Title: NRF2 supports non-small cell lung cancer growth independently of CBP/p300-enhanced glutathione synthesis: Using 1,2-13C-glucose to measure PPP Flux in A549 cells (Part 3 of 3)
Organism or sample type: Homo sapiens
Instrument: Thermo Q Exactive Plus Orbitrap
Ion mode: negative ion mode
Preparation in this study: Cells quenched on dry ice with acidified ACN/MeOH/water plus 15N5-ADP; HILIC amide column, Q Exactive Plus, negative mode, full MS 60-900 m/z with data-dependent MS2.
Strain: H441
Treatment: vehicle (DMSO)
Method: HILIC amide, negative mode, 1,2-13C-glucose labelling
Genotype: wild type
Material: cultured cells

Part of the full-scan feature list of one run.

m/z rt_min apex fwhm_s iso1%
128.996 1.01 4.7e5 5 -
65.013 1.01 2.1e6 9 -
119.975 1.01 2.0e6 5 -
165.040 1.02 3.9e6 2 5
82.953 1.02 1.3e6 2 -
225.062 1.02 8.6e5 3 -
137.023 1.02 5.7e5 2 -
152.985 1.02 4.6e5 4 -
166.040 1.02 4.3e5 2 -
159.065 1.03 3.2e6 5 10
68.013 1.03 7.5e5 3 -
315.229 1.03 4.5e5 3 29
199.007 1.03 3.8e6 4 10
171.138 1.03 5.2e5 58 11
269.140 1.04 3.6e5 5 -
123.901 1.04 3.0e6 3 -
121.028 1.04 9.5e5 4 -
248.080 1.04 5.9e5 3 32
148.906 1.04 4.8e5 4 -
132.867 1.04 3.9e5 8 -
415.282 1.04 2.1e6 3 23
418.256 1.04 1.6e6 3 23
447.135 1.04 1.5e6 3 24
323.234 1.04 4.6e5 4 -
109.040 1.04 4.3e5 4 -
241.181 1.04 4.1e5 3 22
401.078 1.04 3.7e5 8 -
355.260 1.04 3.4e5 2 -
293.176 1.05 1.9e6 2 18
242.150 1.05 1.3e6 2 9
153.981 1.05 1.3e6 2 -
391.237 1.05 6.0e5 3 -
84.950 1.05 1.8e6 2 -
200.049 1.05 8.1e5 2 12
228.045 1.06 5.1e5 2 -
174.022 1.06 1.1e6 3 9
96.959 1.06 8.8e5 3 -
180.033 1.06 3.9e5 3 -
155.070 1.06 3.4e5 9 -
95.024 1.06 3.3e5 6 -
157.123 1.07 4.1e6 3 8
84.950 1.07 2.0e6 2 -
325.106 1.07 4.4e5 3 21
194.082 1.08 1.4e6 2 10
125.899 1.08 1.3e6 9 -
243.197 1.08 3.9e5 3 -
311.127 1.08 3.6e5 3 -
589.383 1.09 9.8e5 2 27
110.975 1.09 1.2e6 1 -
129.018 1.09 1.1e6 2 -
167.931 1.09 6.0e5 6 -
143.070 1.09 4.5e5 7 -
297.147 1.10 7.7e5 3 14
231.943 1.10 4.0e5 3 -
134.894 1.11 1.2e6 4 -
97.040 1.11 6.3e5 2 -
213.149 1.11 4.4e5 3 -
289.959 1.11 4.1e5 3 -
170.118 1.11 1.6e6 3 11
136.891 1.11 4.2e5 4 -
425.207 1.11 3.9e5 2 18
221.082 1.11 3.5e5 3 -
401.266 1.12 4.6e6 2 21
386.230 1.12 3.7e5 3 -
204.981 1.12 2.3e6 4 7
453.228 1.12 6.9e5 2 19
471.194 1.12 4.6e5 2 20
159.886 1.12 3.4e5 2 -
110.975 1.12 2.6e6 2 -
128.941 1.13 2.7e6 4 -
162.913 1.13 1.2e6 2 -
182.045 1.13 1.1e6 4 -
209.949 1.13 9.2e5 3 14
159.918 1.13 7.2e5 3 -
240.902 1.13 3.5e5 3 -
129.018 1.13 2.5e6 4 7
353.049 1.13 1.7e6 3 25
130.938 1.13 7.8e5 3 -
85.028 1.13 7.2e5 5 -
291.041 1.13 7.0e5 5 -
179.034 1.13 6.0e5 4 11
319.126 1.13 5.5e5 2 -
248.894 1.14 1.9e6 6 -
115.920 1.14 1.2e6 3 -
213.124 1.14 1.2e6 2 11
406.257 1.14 9.0e5 2 20
243.899 1.14 8.3e5 7 -
186.905 1.14 4.4e5 5 -
233.114 1.14 4.3e5 4 -
305.135 1.14 3.9e5 2 -
276.120 1.14 3.3e5 2 -
71.013 1.15 1.1e6 4 -
250.892 1.15 8.7e5 6 -
562.874 1.15 6.3e5 8 -
148.906 1.15 4.1e5 2 -
163.911 1.15 3.7e5 3 -
203.056 1.15 3.6e5 3 -
560.876 1.15 1.6e6 7 -
387.250 1.15 6.2e5 4 31
159.886 1.15 4.0e5 4 -
245.895 1.15 3.3e5 4 -
152.918 1.15 8.0e5 5 -
63.930 1.15 3.4e5 1 -
431.251 1.15 3.4e5 2 -
427.245 1.16 6.6e5 3 -
239.854 1.16 6.6e5 4 -
150.920 1.16 1.9e6 4 -
557.356 1.16 6.8e5 2 31
241.852 1.16 6.7e5 4 -
818.593 1.17 4.7e5 3 53
408.235 1.17 3.3e5 2 -
256.119 1.17 4.3e6 4 14
62.984 1.17 8.1e5 5 -
148.906 1.17 5.0e5 2 -
154.014 1.17 4.8e5 4 -
420.272 1.17 4.3e5 1 -
447.283 1.18 1.5e6 2 23
376.209 1.18 8.9e5 2 13
101.060 1.18 5.1e5 17 -
437.803 1.18 4.4e5 7 -
790.562 1.18 4.3e5 2 47
245.067 1.18 4.1e5 4 -
448.267 1.18 3.9e5 2 -
217.988 1.18 3.9e5 2 -
305.110 1.18 3.3e5 2 -
447.246 1.18 2.1e6 2 19
306.921 1.18 3.6e5 2 -
123.901 1.19 2.5e6 3 -
577.383 1.19 8.0e5 2 32
561.351 1.19 1.7e6 2 25
61.989 1.19 1.2e6 2 -
263.046 1.19 6.7e5 2 -
168.102 1.19 4.5e5 2 -
61.990 1.19 4.1e5 4 -
434.251 1.19 3.7e5 4 -
332.147 1.19 3.5e5 2 -
418.220 1.19 1.6e6 2 21
62.003 1.19 1.6e6 2 -
95.951 1.19 8.5e5 2 -
112.954 1.19 5.2e5 2 -
301.121 1.19 4.9e5 2 -
68.013 1.19 4.4e5 4 -
148.906 1.20 4.8e5 5 -
348.122 1.20 2.1e6 2 15
133.991 1.20 1.0e6 3 -
462.246 1.20 7.1e5 2 -
185.118 1.20 5.4e5 2 -
399.250 1.20 4.3e5 2 -
285.126 1.21 3.3e6 2 16
433.267 1.21 1.4e6 2 21
258.002 1.21 6.6e5 2 -
267.091 1.21 6.1e5 3 -
265.075 1.21 5.8e5 3 -
237.062 1.21 4.4e5 2 -
154.993 1.21 3.6e5 5 -
392.241 1.22 3.2e6 1 19
396.087 1.22 1.7e6 2 17
171.102 1.22 9.8e5 3 11
94.994 1.22 6.8e5 2 -
62.003 1.22 4.8e5 2 -
435.805 1.22 3.8e5 6 -
619.393 1.22 2.3e6 2 33
242.176 1.22 2.1e6 1 13
289.102 1.22 2.0e6 1 17
173.118 1.22 1.8e6 2 8
389.266 1.22 1.0e6 2 19
346.872 1.22 7.7e5 11 -
462.283 1.22 7.1e5 2 -
185.045 1.22 6.9e5 2 -
295.042 1.22 5.7e5 1 -
83.024 1.22 4.4e5 3 -
229.072 1.22 3.9e5 4 -
436.173 1.22 3.6e5 2 -
171.957 1.22 3.4e5 3 -
303.765 1.22 3.4e5 3 -
115.039 1.23 3.9e6 1 6
297.135 1.23 3.6e6 2 16
259.166 1.23 3.3e6 2 13
65.013 1.23 2.4e6 12 -
556.397 1.23 2.2e6 2 32
357.156 1.23 2.0e6 2 20
443.171 1.23 1.3e6 2 28
528.274 1.23 9.2e5 2 34
399.287 1.23 7.9e5 1 -
259.109 1.23 7.3e5 2 -
761.582 1.23 6.3e5 2 54
199.145 1.23 6.2e5 2 -
506.289 1.23 5.8e5 2 36
113.035 1.23 4.6e5 3 -
275.104 1.23 4.3e5 2 -
552.274 1.23 4.3e5 1 29
157.086 1.23 4.3e5 17 -
199.072 1.23 4.1e5 2 -
510.355 1.23 3.8e5 2 38
60.018 1.23 3.7e5 3 -
563.367 1.23 3.7e5 2 -
430.292 1.23 3.3e5 2 -
136.990 1.23 8.2e5 7 -
385.271 1.23 7.4e5 2 23
448.267 1.23 6.8e5 2 -
348.870 1.23 6.0e5 7 -
573.351 1.23 4.4e5 2 29
121.040 1.23 3.9e5 2 -
419.252 1.24 8.7e5 2 18
321.142 1.24 6.8e5 2 -
149.060 1.24 5.3e5 6 -
223.798 1.24 4.0e5 4 -
385.235 1.24 3.6e5 2 -
95.024 1.24 3.5e5 7 -
123.901 1.24 3.6e6 4 -
125.899 1.24 1.4e6 8 -
307.112 1.24 1.0e6 2 16
127.896 1.24 5.4e5 11 -
370.108 1.24 5.4e5 2 26
485.283 1.24 4.0e5 1 -
582.378 1.24 4.0e5 2 33
448.230 1.24 3.7e5 2 -
422.251 1.24 3.6e5 2 -
313.130 1.25 3.6e5 9 -
134.894 1.25 8.5e5 2 -
250.057 1.25 4.9e5 3 -
146.965 1.26 4.7e6 5 -
187.061 1.26 4.3e6 10 10
605.377 1.26 1.8e6 3 31
554.347 1.26 4.5e5 2 32
355.224 1.27 3.8e5 6 -
125.060 1.27 1.0e6 10 -
197.009 1.27 4.0e5 3 -
122.975 1.27 1.2e6 7 -
542.382 1.28 2.0e6 5 31
132.867 1.28 5.5e5 6 -
148.906 1.28 4.9e5 3 -
144.044 1.28 3.4e5 10 -
214.108 1.28 2.8e6 8 12
116.928 1.28 1.7e6 2 4
165.981 1.28 1.0e6 6 -
186.113 1.30 1.0e6 9 -
139.998 1.30 4.8e5 7 -
408.164 1.30 4.0e5 13 -
339.229 1.30 6.5e5 18 22
89.940 1.30 5.1e5 9 -
87.008 1.30 4.2e5 3 -
131.034 1.30 4.0e5 4 -
116.927 1.30 2.0e6 4 -
90.018 1.30 4.9e5 9 -
172.957 1.30 3.9e5 7 -
407.232 1.30 3.6e5 5 -
155.001 1.31 1.8e6 22 -
173.045 1.32 2.5e6 7 -
181.014 1.32 7.4e5 5 10
148.906 1.32 4.6e5 2 -
171.029 1.33 3.3e5 20 -
155.001 1.33 1.9e6 46 -
122.975 1.33 1.5e6 14 -
179.996 1.33 6.0e5 4 -
78.918 1.34 3.8e6 1 -
80.916 1.35 4.8e6 1 -
165.894 1.36 8.0e5 10 -
256.784 1.36 6.2e5 7 -
171.847 1.37 1.3e6 10 -
140.985 1.37 7.8e5 4 -
163.896 1.37 7.6e5 10 -
258.782 1.38 1.1e6 8 -
392.820 1.38 1.6e6 11 -
260.781 1.38 6.7e5 6 -
624.306 1.38 3.6e5 11 -
268.985 1.38 3.4e5 7 -
146.907 1.38 6.5e5 40 -
184.822 1.38 3.8e5 8 -
311.698 1.39 3.5e5 7 -
99.019 1.39 4.1e5 8 -
313.696 1.39 3.7e5 7 -
169.849 1.40 4.2e6 10 -
167.851 1.40 2.9e6 11 -
180.841 1.40 2.6e6 9 -
182.824 1.40 7.3e5 8 -
394.818 1.40 5.5e5 11 -
622.308 1.40 3.6e5 12 -
220.767 1.41 3.7e5 10 -
112.998 1.42 3.0e6 5 3
390.822 1.42 1.2e6 11 -
222.765 1.42 8.7e5 12 -
303.681 1.42 5.3e5 9 -
301.683 1.42 4.8e5 9 -
180.826 1.42 4.0e5 8 -
178.843 1.42 2.5e6 8 -
451.182 1.43 4.1e6 11 21
168.998 1.43 8.2e5 9 -
140.985 1.43 7.1e5 3 -
125.060 1.43 6.5e5 5 10
224.763 1.43 5.8e5 12 -
61.987 1.46 2.9e6 1 -
116.927 1.46 1.6e6 2 -
129.030 1.48 6.7e5 7 -
61.987 1.49 3.0e6 2 -
134.894 1.49 8.2e5 5 -
215.148 1.50 4.8e5 8 -
238.036 1.52 8.3e5 4 10
99.044 1.52 6.6e5 5 -
156.990 1.52 5.0e5 52 -
194.996 1.52 3.4e5 9 -
214.144 1.52 3.9e6 8 -
127.000 1.52 8.7e5 23 -
471.181 1.53 4.5e5 5 37
407.232 1.53 3.4e5 6 24
185.081 1.53 3.4e5 9 -
122.975 1.54 1.9e6 2 -
125.899 1.56 4.5e5 2 -
307.112 1.56 4.3e5 10 19
122.975 1.56 2.2e6 9 -
119.016 1.56 7.7e5 33 8
543.385 1.56 5.3e5 8 -
112.984 1.57 5.6e5 50 -
87.044 1.57 1.0e6 3 -
605.377 1.57 3.9e5 7 34
115.998 1.57 3.6e5 13 -
241.084 1.57 3.5e5 8 -
166.050 1.58 3.7e6 5 10
542.382 1.58 1.8e6 8 -
385.271 1.58 4.1e5 16 -
125.899 1.58 4.1e5 2 -
111.019 1.58 1.3e6 6 -
127.039 1.59 5.4e5 17 -
215.031 1.59 3.8e5 18 -
123.901 1.60 1.3e6 5 -
87.044 1.60 1.1e6 2 -
134.046 1.61 1.3e6 3 9
87.007 1.61 8.9e5 1 -
420.236 1.62 4.1e5 9 -
115.014 1.63 1.6e6 5 -
514.325 1.63 4.2e5 9 -
65.013 1.63 2.3e6 22 -
87.008 1.63 2.2e6 1 -
123.901 1.63 1.3e6 4 -
89.051 1.63 4.0e5 15 -
358.243 1.63 3.5e5 10 -
133.041 1.64 3.7e5 12 -
128.017 1.64 3.5e5 13 -
245.103 1.64 3.4e5 12 -
87.044 1.64 1.2e6 13 -
131.034 1.64 8.7e5 12 -
157.050 1.64 4.5e5 14 -
125.899 1.64 4.3e5 7 -
139.014 1.64 3.5e5 6 -
146.965 1.65 1.1e6 7 -
112.003 1.66 5.1e5 8 -
357.240 1.67 1.7e6 10 -
157.025 1.67 5.8e5 6 10
174.996 1.67 4.6e5 9 -
249.100 1.67 3.5e5 12 -
134.046 1.67 1.1e6 1 -
65.013 1.68 1.7e6 3 -
87.008 1.68 4.8e6 3 -
89.014 1.69 4.4e6 4 -
137.986 1.69 5.7e5 3 -
181.014 1.70 2.3e6 9 -
122.975 1.70 1.9e6 1 -
134.046 1.70 1.0e6 2 -
146.965 1.71 9.3e5 3 -
137.023 1.71 4.0e5 11 -
141.016 1.72 4.8e6 6 -
202.023 1.72 3.8e5 18 -
134.046 1.72 1.1e6 2 10
125.899 1.73 4.4e5 2 -
101.023 1.73 3.3e5 10 -
122.975 1.73 1.9e6 2 -
168.066 1.73 9.8e5 13 -
171.065 1.74 4.3e5 12 18
65.013 1.74 2.5e6 4 -
221.045 1.75 7.7e5 3 16
201.132 1.75 7.5e5 6 -
122.975 1.75 1.9e6 1 -
248.984 1.75 5.0e5 51 -
125.899 1.75 4.6e5 1 -
179.958 1.76 6.1e5 10 -
122.975 1.77 2.0e6 2 -
467.244 1.77 3.9e5 4 -
65.013 1.77 1.6e6 1 -
203.056 1.77 7.4e5 16 -
125.899 1.78 3.2e5 1 -
192.066 1.78 2.8e6 19 -
119.016 1.78 6.4e5 21 -
207.988 1.78 6.3e5 14 -
176.038 1.79 1.2e6 22 -
125.899 1.80 4.0e5 2 -
96.975 1.81 1.3e6 16 -
117.928 1.81 1.0e6 10 -
84.950 1.81 3.7e5 23 -
122.975 1.82 1.9e6 12 -
401.078 1.82 6.3e5 12 23
158.938 1.82 6.9e5 17 -
189.943 1.82 3.7e5 7 -
134.894 1.83 2.8e6 5 -
254.044 1.83 3.5e5 6 -
95.983 1.83 3.4e5 4 -
203.026 1.83 1.9e6 21 -
98.024 1.83 6.3e5 19 -
200.016 1.83 4.6e5 20 -
221.066 1.83 3.8e5 8 -
135.894 1.83 3.3e5 7 -
